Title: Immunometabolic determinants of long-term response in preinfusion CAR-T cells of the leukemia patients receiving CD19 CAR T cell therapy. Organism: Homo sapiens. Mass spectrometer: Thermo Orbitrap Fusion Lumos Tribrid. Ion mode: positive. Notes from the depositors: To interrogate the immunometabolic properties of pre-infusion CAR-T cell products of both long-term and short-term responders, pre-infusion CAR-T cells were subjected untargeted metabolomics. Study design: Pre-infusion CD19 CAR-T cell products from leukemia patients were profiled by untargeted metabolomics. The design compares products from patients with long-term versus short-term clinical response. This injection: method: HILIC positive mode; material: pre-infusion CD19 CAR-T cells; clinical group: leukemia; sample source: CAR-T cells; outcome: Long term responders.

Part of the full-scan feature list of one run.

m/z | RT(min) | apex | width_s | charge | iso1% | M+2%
359.1244 | 7.13 | 3.6e5 | 4 | - | - | -
344.9847 | 7.13 | 2.8e5 | 4 | - | - | -
430.1622 | 7.13 | 2.4e5 | 5 | - | - | -
386.1241 | 7.13 | 1.6e5 | 3 | - | - | -
341.1572 | 7.13 | 1.5e5 | 10 | - | - | -
333.9728 | 7.13 | 1.3e5 | 5 | - | - | -
385.1838 | 7.13 | 1.1e5 | 5 | - | - | -
311.1465 | 7.13 | 1.0e5 | 10 | - | - | -
140.0681 | 7.14 | 1.2e6 | 11 | 1 | 6 | -
271.0079 | 7.14 | 1.2e6 | 2 | - | - | -
74.0964 | 7.14 | 6.9e5 | 11 | - | - | -
164.9300 | 7.14 | 1.7e5 | 14 | - | - | -
124.0869 | 7.15 | 1.0e6 | 3 | - | - | -
81.0446 | 7.15 | 4.5e5 | 8 | - | - | -
266.9831 | 7.15 | 3.7e5 | 4 | - | - | -
162.9977 | 7.15 | 3.7e5 | 4 | - | - | -
184.9799 | 7.15 | 3.1e5 | 4 | - | - | -
348.9861 | 7.15 | 2.0e5 | 4 | - | - | -
194.1174 | 7.15 | 1.6e5 | 4 | - | - | -
430.9893 | 7.15 | 1.5e5 | 4 | - | - | -
174.0293 | 7.15 | 1.2e5 | 10 | - | - | -
127.0866 | 7.16 | 3.9e5 | 24 | - | - | -
143.0815 | 7.16 | 2.0e5 | 38 | - | - | -
122.0713 | 7.16 | 1.2e5 | 17 | - | - | -
159.1128 | 7.17 | 1.2e6 | 46 | - | - | -
536.1653 | 7.17 | 5.0e5 | 46 | - | - | -
96.0443 | 7.17 | 3.8e5 | 24 | - | - | -
427.1037 | 7.17 | 2.2e5 | 4 | - | - | -
445.0604 | 7.17 | 1.8e5 | 4 | - | - | -
613.0875 | 7.17 | 1.0e5 | 7 | - | - | -
239.1185 | 7.18 | 2.4e5 | 11 | - | - | -
285.0746 | 7.18 | 1.6e5 | 7 | - | - | -
366.0761 | 7.19 | 6.1e5 | 8 | - | - | -
178.2862 | 7.19 | 1.8e5 | 5 | - | - | -
80.1309 | 7.20 | 5.8e5 | 7 | - | - | -
789.1591 | 7.20 | 1.9e5 | 5 | - | - | -
626.1563 | 7.20 | 1.2e5 | 8 | - | - | -
239.0876 | 7.22 | 1.2e5 | 5 | - | - | -
215.1390 | 7.22 | 1.1e5 | 35 | - | - | -
301.0344 | 7.23 | 8.4e5 | 3 | - | - | -
